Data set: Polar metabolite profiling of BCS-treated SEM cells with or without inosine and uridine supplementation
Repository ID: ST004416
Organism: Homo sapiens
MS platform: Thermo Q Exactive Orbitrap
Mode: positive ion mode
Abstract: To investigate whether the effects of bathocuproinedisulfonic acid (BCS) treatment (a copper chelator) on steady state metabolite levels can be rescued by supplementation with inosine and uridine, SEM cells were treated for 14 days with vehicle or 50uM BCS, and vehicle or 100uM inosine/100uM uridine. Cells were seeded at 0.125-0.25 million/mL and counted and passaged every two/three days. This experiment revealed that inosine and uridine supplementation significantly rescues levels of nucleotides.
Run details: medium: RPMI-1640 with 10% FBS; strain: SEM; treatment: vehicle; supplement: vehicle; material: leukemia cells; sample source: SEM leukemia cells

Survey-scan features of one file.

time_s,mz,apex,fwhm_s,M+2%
121,755.492,1.8e6,24,-
121,476.004,1.7e6,23,-
121,756.551,1.5e6,26,-
121,795.607,1.5e6,28,-
121,775.602,1.3e6,26,-
121,779.485,1.3e6,22,-
121,895.569,1.3e6,21,-
121,867.040,1.2e6,14,-
121,750.540,1.2e6,34,-
121,713.948,1.2e6,30,-
121,848.512,1.1e6,25,-
121,87.623,1.1e6,29,-
121,780.549,1.1e6,36,-
121,778.509,1.1e6,11,-
121,683.435,1.1e6,25,-
121,727.964,1.1e6,18,-
121,787.527,1.0e6,30,-
121,831.547,1.0e6,26,-
121,739.951,1.0e6,23,-
121,764.995,9.9e5,22,-
122,703.573,1.4e7,28,12
122,759.570,6.0e6,32,-
122,746.568,5.2e6,32,14
122,706.536,4.4e6,31,-
122,184.073,2.2e6,31,-
122,701.555,1.7e6,28,-
122,827.001,1.3e6,19,-
122,801.498,9.9e5,25,-
122,702.499,9.8e5,26,-
122,442.069,9.7e5,23,-
123,760.582,5.4e7,31,13
123,788.613,2.6e7,31,-
123,446.992,6.4e6,32,-
123,719.966,4.4e6,28,-
123,752.556,3.2e6,30,21
123,814.630,3.1e6,31,-
123,84.508,2.7e6,30,-
123,744.552,2.5e6,33,-
123,808.524,2.3e6,26,-
123,774.634,1.9e6,29,-
